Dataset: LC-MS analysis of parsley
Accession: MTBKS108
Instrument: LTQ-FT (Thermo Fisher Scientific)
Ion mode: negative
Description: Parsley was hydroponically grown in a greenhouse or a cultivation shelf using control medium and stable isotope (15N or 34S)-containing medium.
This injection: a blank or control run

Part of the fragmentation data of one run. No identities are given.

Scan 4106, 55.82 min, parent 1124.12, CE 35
1124.30 / 100

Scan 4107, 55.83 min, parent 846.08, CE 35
828.16 / 100
811.48 / 73
714.20 / 57
802.89 / 43
782.26 / 42
795.58 / 34
685.29 / 17
636.12 / 15
778.29 / 12

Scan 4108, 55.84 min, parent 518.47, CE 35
482.22 / 100
500.08 / 43
472.09 / 27
474.30 / 26
447.25 / 24
450.33 / 15
502.16 / 13
452.91 / 11
417.10 / 11
456.51 / 9
495.22 / 8
313.96 / 7
354.28 / 7
429.57 / 6
476.66 / 6
426.93 / 5
483.15 / 5
419.52 / 4

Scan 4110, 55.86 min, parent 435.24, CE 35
417.09 / 100
389.02 / 78
392.12 / 30
399.95 / 23
339.14 / 22
398.96 / 21
371.35 / 19
289.06 / 14
372.28 / 13
391.19 / 13
353.63 / 8
319.14 / 8
195.30 / 7
249.12 / 7
245.17 / 7
267.15 / 7
385.19 / 6
263.38 / 5

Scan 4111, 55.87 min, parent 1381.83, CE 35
1381.71 / 100

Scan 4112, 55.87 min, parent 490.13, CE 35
454.27 / 100
472.80 / 13
471.66 / 12
444.03 / 8
452.32 / 5
381.94 / 4

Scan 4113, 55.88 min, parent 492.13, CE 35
456.36 / 100
445.50 / 68
455.58 / 67
454.30 / 33
446.43 / 18
474.09 / 13
406.92 / 12
447.28 / 10
449.02 / 7
396.24 / 7
428.08 / 6
327.28 / 6
338.18 / 6
463.52 / 5
181.78 / 4

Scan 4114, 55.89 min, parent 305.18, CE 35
287.19 / 100
269.26 / 16
243.25 / 14
227.22 / 8
259.03 / 7
285.26 / 6
261.00 / 5
208.96 / 5

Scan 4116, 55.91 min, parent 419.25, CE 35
373.16 / 100
355.30 / 17
401.52 / 16
383.88 / 11
402.94 / 7
412.82 / 6
337.47 / 6
333.68 / 5
304.98 / 5
291.17 / 5
341.30 / 4
327.35 / 4

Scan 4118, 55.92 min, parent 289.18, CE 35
271.25 / 100

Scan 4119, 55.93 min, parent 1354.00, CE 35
1234.74 / 100
1312.29 / 88
1309.48 / 69

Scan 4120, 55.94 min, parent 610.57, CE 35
563.77 / 100
592.75 / 89
549.13 / 76
424.98 / 74
525.60 / 74
514.45 / 65
546.03 / 54
591.82 / 51
542.05 / 43
547.21 / 34
564.50 / 30
558.53 / 29
587.03 / 24
567.96 / 23
398.02 / 22
581.25 / 22
543.01 / 19
522.18 / 18

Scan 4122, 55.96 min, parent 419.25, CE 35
373.20 / 100
355.35 / 43
392.69 / 16
401.03 / 14
375.19 / 10
384.16 / 8
402.22 / 7
314.99 / 7
357.06 / 6
349.84 / 6
363.52 / 5
304.33 / 5
382.73 / 5
337.37 / 5
162.86 / 5
411.12 / 4

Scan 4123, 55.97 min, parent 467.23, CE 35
420.88 / 100
421.76 / 98
430.81 / 58
449.21 / 58
321.16 / 57
458.45 / 51
405.66 / 45
448.56 / 33
431.55 / 31
440.87 / 23
399.31 / 22
423.54 / 22
407.15 / 21
450.42 / 20
408.90 / 18
279.36 / 17
429.85 / 17
429.01 / 17

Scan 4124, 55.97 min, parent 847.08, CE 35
762.49 / 100
822.67 / 91
800.93 / 88
797.40 / 70
803.38 / 69
810.48 / 18
395.52 / 17
828.54 / 16
737.18 / 13
801.76 / 8

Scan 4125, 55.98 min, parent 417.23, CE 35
371.15 / 100
353.30 / 52
399.23 / 23
408.45 / 18
373.16 / 17
381.22 / 14
388.96 / 13
331.88 / 11
335.28 / 11
191.20 / 10
380.07 / 7
374.08 / 7
411.11 / 6
354.23 / 6
385.12 / 6
249.23 / 5
349.42 / 5
205.20 / 4

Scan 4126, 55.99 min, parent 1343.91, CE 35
1315.78 / 100

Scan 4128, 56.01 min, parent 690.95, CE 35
615.08 / 100
672.63 / 91
671.55 / 90
690.56 / 80
684.72 / 60
578.54 / 58
587.21 / 37
667.25 / 34
570.46 / 34
569.17 / 30
646.72 / 28
645.27 / 27
606.93 / 24
458.15 / 21
665.84 / 14
605.54 / 14
463.10 / 11
661.64 / 10

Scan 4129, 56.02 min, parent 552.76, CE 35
456.20 / 100
506.42 / 49
516.40 / 41
534.73 / 38
529.86 / 27
221.81 / 23
339.14 / 15
464.13 / 14
393.30 / 14
203.56 / 13
514.75 / 13
457.51 / 12
468.05 / 11
507.08 / 9
286.21 / 9
517.43 / 8
535.45 / 7
219.81 / 7

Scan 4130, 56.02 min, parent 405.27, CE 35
359.24 / 100
341.31 / 22
308.96 / 10
370.24 / 10
387.24 / 9
337.16 / 6
362.09 / 6
368.92 / 5
381.65 / 4

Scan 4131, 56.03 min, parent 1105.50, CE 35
1061.59 / 100
1086.32 / 82
1096.59 / 50
1051.75 / 44

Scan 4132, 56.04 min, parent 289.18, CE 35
271.24 / 100

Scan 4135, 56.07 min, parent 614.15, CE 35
595.75 / 100
517.66 / 28
569.06 / 20
578.68 / 18
568.00 / 18
585.55 / 17
594.39 / 16
547.05 / 14
569.72 / 12
576.59 / 10
518.38 / 7
567.32 / 6
502.85 / 6
492.62 / 5
537.96 / 5

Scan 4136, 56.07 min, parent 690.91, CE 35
648.70 / 100
644.88 / 84
682.55 / 61
673.20 / 59
666.46 / 42
681.57 / 41
609.03 / 40
646.23 / 34
654.92 / 33
635.38 / 21
619.08 / 20
599.96 / 18
574.57 / 15
673.95 / 13
559.94 / 12
445.28 / 9

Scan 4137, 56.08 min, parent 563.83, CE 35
546.35 / 100
517.91 / 73
519.70 / 45
489.41 / 41
468.39 / 39
528.29 / 29
506.97 / 28
419.87 / 27
502.59 / 27
471.03 / 19
543.60 / 18
545.29 / 17
542.21 / 17
374.99 / 16
479.06 / 13
527.18 / 12
203.99 / 11
495.83 / 10

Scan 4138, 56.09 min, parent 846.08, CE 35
827.74 / 100
837.97 / 83
800.69 / 58
829.13 / 41
786.65 / 39
668.41 / 13
743.29 / 12
766.05 / 12
818.99 / 8
713.62 / 6

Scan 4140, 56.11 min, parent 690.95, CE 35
672.92 / 100
645.32 / 59
633.60 / 39
461.49 / 33
601.25 / 30
667.61 / 27
605.44 / 26
619.27 / 18
689.12 / 16
673.96 / 14
643.84 / 13

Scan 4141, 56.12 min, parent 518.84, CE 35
482.20 / 100
473.53 / 30
483.26 / 22
461.80 / 18
445.02 / 17
500.72 / 17
464.07 / 15
475.23 / 11
275.00 / 11
499.11 / 10
506.78 / 10
446.34 / 10
479.43 / 7
455.47 / 7
472.16 / 7
505.15 / 5
456.17 / 4

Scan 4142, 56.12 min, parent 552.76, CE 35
456.32 / 100
465.26 / 98
535.15 / 85
516.20 / 68
509.10 / 65
461.17 / 54
457.17 / 48
523.42 / 48
543.82 / 46
203.65 / 43
436.04 / 42
469.07 / 41
221.96 / 39
492.37 / 38
535.89 / 37
422.95 / 36
452.17 / 28
359.44 / 27

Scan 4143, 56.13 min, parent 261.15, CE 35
243.14 / 100

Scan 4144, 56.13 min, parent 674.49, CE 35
656.43 / 100
628.40 / 61
654.09 / 17
559.19 / 15
644.00 / 14
585.52 / 14
642.17 / 13
646.97 / 13
437.07 / 12
602.52 / 10
507.17 / 9
577.96 / 9
666.12 / 8
610.25 / 8
674.59 / 8
623.79 / 8
657.10 / 7
574.08 / 7

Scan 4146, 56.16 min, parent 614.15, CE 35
613.79 / 100
545.67 / 74
595.72 / 71
579.13 / 64
517.85 / 63
569.04 / 55
220.05 / 41
578.33 / 39
533.76 / 30
567.64 / 27
542.90 / 22
586.85 / 20
596.59 / 17
374.06 / 16
531.99 / 13
575.01 / 10
524.31 / 9
592.11 / 7

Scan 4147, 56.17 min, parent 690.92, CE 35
587.24 / 100
605.03 / 74
595.05 / 74
673.15 / 73
643.88 / 34
654.27 / 30
674.36 / 29
690.78 / 29
644.52 / 26
469.16 / 26
667.39 / 20
464.01 / 18
671.99 / 15
576.59 / 12
198.91 / 12

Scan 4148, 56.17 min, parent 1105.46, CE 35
1086.27 / 100
894.22 / 94
1059.35 / 66
1105.14 / 53
1010.83 / 41
1038.62 / 28

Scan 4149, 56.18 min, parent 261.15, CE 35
243.14 / 100

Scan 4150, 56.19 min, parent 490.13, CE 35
454.26 / 100
443.55 / 10
361.50 / 9
444.33 / 7
467.64 / 5
481.28 / 4

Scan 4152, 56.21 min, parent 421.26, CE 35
375.02 / 100
403.23 / 64
357.46 / 64
385.14 / 60
377.30 / 41
386.03 / 29
348.03 / 28
339.51 / 25
353.13 / 22
270.98 / 19
375.81 / 17
341.47 / 17
347.40 / 16
291.22 / 15
349.87 / 13
359.25 / 11
229.48 / 10
412.49 / 10

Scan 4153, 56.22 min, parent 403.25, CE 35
356.99 / 100
385.18 / 66
335.00 / 20
394.04 / 19
339.45 / 17
273.43 / 16
205.44 / 15
306.91 / 12
367.23 / 11
359.55 / 11
311.09 / 11
245.16 / 9
275.24 / 8
157.16 / 8
290.52 / 7
289.12 / 6
240.98 / 5
235.14 / 4

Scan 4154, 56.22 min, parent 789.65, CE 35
789.69 / 100
780.78 / 75
721.99 / 69
772.46 / 66
746.48 / 38
770.87 / 35
714.75 / 33
724.51 / 21
409.54 / 14
771.65 / 12
750.77 / 12
649.46 / 12
653.02 / 10
392.62 / 9
743.24 / 4

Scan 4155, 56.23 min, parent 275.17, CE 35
257.23 / 100

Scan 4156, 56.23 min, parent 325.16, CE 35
307.17 / 100
281.23 / 43
309.43 / 28
289.89 / 18
257.32 / 16
282.00 / 14
307.96 / 10
259.14 / 10
111.00 / 9
278.90 / 9
183.10 / 8
279.54 / 8
305.66 / 7
245.17 / 7
223.23 / 6
243.01 / 6
253.29 / 6
289.21 / 5

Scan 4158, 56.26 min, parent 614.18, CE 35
596.53 / 100
590.46 / 59
594.97 / 57
568.19 / 46
528.59 / 44
523.57 / 42
318.44 / 41
547.65 / 39
550.02 / 35
614.34 / 34
539.50 / 30
577.36 / 28
502.98 / 28
522.82 / 27
595.88 / 25
569.92 / 18
531.03 / 17
597.13 / 15

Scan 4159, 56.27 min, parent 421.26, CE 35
375.32 / 100
357.36 / 55
403.11 / 45
385.12 / 42
339.33 / 19
403.90 / 16
341.31 / 15
325.21 / 14
386.12 / 11
352.97 / 11
376.90 / 10
412.44 / 10
199.14 / 10
323.24 / 10
329.44 / 9
335.77 / 9
313.56 / 8
146.81 / 7

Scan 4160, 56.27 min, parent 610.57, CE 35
563.71 / 100
565.38 / 49
592.64 / 40
527.09 / 24
566.17 / 22
593.66 / 11
597.10 / 9
536.17 / 7
583.13 / 7
457.32 / 7
531.19 / 6
322.24 / 6
574.37 / 4
386.03 / 4
280.11 / 4

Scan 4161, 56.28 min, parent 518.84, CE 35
482.28 / 100
456.53 / 35
397.37 / 27
446.55 / 20
498.88 / 19
361.43 / 19
505.86 / 19
475.14 / 18
393.42 / 18
422.31 / 17
483.24 / 17
473.25 / 16
453.26 / 15
342.14 / 15
472.39 / 14
455.22 / 11
444.37 / 9
410.22 / 8

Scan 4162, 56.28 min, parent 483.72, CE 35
465.02 / 100
448.39 / 60
466.14 / 39
439.12 / 31
229.30 / 23
385.29 / 21
362.91 / 15
444.29 / 14
467.02 / 12
415.55 / 11
332.00 / 11
438.15 / 11
337.06 / 10
371.03 / 9
414.76 / 9
409.13 / 9
436.81 / 9
338.06 / 7

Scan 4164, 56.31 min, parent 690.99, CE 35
673.22 / 100
644.72 / 48
672.41 / 45
541.46 / 21
647.35 / 18
585.17 / 9
594.01 / 8
623.12 / 7
367.07 / 6
603.42 / 6
690.73 / 6
616.74 / 5
600.78 / 5
547.33 / 5
585.89 / 5
563.51 / 5
606.88 / 4
646.43 / 4

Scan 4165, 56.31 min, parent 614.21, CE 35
596.38 / 100
518.26 / 45
593.22 / 39
606.29 / 34
581.92 / 29
539.12 / 20
309.35 / 19
304.18 / 19
578.25 / 14
190.96 / 11
545.46 / 8
543.95 / 8
549.12 / 8
510.90 / 8
568.15 / 7

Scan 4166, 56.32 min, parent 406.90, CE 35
311.05 / 100
360.14 / 26
389.40 / 21
388.78 / 20
292.97 / 9
361.00 / 9
370.19 / 5
259.18 / 5
342.36 / 5

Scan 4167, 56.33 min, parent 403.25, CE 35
357.17 / 100
385.15 / 63
306.88 / 61
339.27 / 47
279.67 / 43
359.01 / 30
367.02 / 25
365.28 / 21
358.09 / 16
275.19 / 12
373.21 / 12
261.10 / 11
329.28 / 11
335.23 / 11
245.22 / 10
289.05 / 8
314.75 / 8
386.02 / 7

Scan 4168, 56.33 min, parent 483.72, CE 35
448.15 / 100
465.47 / 56
437.18 / 22
410.90 / 19
415.29 / 16
420.07 / 16
440.28 / 13
438.09 / 12
447.32 / 12
387.48 / 11
398.34 / 9
335.22 / 9
394.75 / 8
223.84 / 7
406.00 / 6
310.77 / 6
407.18 / 6
235.95 / 5

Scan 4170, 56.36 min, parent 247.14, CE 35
229.19 / 100

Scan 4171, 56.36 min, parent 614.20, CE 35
567.56 / 100
614.46 / 47
597.87 / 39
570.33 / 30
515.61 / 27
568.35 / 26
592.16 / 26
597.23 / 24
595.18 / 20
363.50 / 19
605.06 / 17
546.00 / 17
526.97 / 14
248.84 / 13
284.15 / 13
588.76 / 11
552.13 / 11
227.13 / 11

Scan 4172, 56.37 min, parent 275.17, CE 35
257.21 / 100

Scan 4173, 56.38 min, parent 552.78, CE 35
456.33 / 100
544.10 / 81
466.71 / 75
516.15 / 56
506.81 / 53
221.93 / 52
552.77 / 49
524.92 / 40
203.85 / 39
457.40 / 31
508.10 / 29
494.38 / 25
422.35 / 23
485.25 / 17
219.97 / 17
220.95 / 16
534.02 / 13
223.07 / 11

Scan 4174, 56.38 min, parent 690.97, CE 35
672.92 / 100
595.05 / 20
601.72 / 18
525.91 / 16
643.95 / 14
515.46 / 12
645.02 / 9
647.05 / 9
671.55 / 8
577.09 / 8
611.40 / 5
637.43 / 5
275.36 / 4

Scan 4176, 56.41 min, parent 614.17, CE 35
500.35 / 100
597.16 / 91
596.09 / 85
568.50 / 58
591.59 / 58
549.70 / 56
598.78 / 53
552.98 / 51
551.28 / 38
512.69 / 37
463.88 / 36
561.05 / 27
401.11 / 25
569.62 / 25
322.39 / 23
567.54 / 22
400.07 / 21
546.62 / 19

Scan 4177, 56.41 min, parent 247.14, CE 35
229.11 / 100
231.23 / 4

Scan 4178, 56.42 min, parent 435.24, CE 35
389.09 / 100
417.15 / 47
400.39 / 42
399.32 / 30
426.66 / 27
347.24 / 15
355.39 / 14
371.22 / 12
391.43 / 12
389.72 / 11
339.20 / 10
353.47 / 9
235.11 / 7
339.95 / 6
321.99 / 5
310.30 / 5
335.44 / 4
412.64 / 4

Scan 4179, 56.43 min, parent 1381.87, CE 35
1381.65 / 100
1352.64 / 47
